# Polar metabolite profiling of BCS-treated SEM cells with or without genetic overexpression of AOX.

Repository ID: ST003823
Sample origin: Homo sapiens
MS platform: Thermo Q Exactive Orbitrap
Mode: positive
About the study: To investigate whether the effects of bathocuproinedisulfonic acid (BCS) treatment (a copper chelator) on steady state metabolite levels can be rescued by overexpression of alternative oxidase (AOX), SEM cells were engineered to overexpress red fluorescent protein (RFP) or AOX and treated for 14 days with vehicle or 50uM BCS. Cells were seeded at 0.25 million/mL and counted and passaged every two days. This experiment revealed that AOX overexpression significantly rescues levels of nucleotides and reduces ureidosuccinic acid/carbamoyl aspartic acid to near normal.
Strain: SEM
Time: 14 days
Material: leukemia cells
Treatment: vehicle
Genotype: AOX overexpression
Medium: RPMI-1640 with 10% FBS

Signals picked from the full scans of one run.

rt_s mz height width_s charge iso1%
844 229.090 6.9e4 18 - -
844 253.179 5.4e4 366 - -
844 235.056 4.4e4 12 - -
844 219.108 4.1e4 14 - -
844 127.111 3.8e4 329 - -
844 185.193 3.6e4 17 - -
846 175.112 2.6e5 20 - -
846 219.082 1.8e5 17 - -
846 116.070 1.4e5 23 - -
846 167.103 1.0e5 20 - -
846 185.120 9.7e4 15 - -
846 175.129 7.9e4 22 - -
846 187.131 7.6e4 23 - -
846 175.056 6.7e4 25 - -
846 238.114 5.9e4 17 - -
846 213.074 5.8e4 15 - -
846 254.092 5.6e4 18 - -
846 386.205 3.6e4 14 - -
846 308.278 3.4e4 288 - -
846 371.210 3.4e4 12 - -
847 184.130 2.3e5 20 - -
847 207.109 2.2e5 17 - -
847 175.127 2.1e5 15 - -
847 138.105 1.0e5 20 - -
847 87.104 4.2e4 84 - -
849 154.044 1.4e5 505 - -
849 175.131 4.9e4 15 - -
849 263.104 4.2e4 17 - -
850 714.553 5.4e4 22 - -
850 122.084 4.2e4 18 - -
850 82.013 4.1e4 313 - -
850 830.418 3.7e4 12 - -
854 709.640 3.4e4 39 - -
857 98.096 3.4e4 195 - -
860 428.034 4.4e4 17 - -
861 191.127 9.5e4 480 - -
861 142.948 3.6e4 234 - -
874 189.134 1.1e5 22 - -
875 521.063 4.6e4 14 - -
875 120.065 3.5e4 195 - -
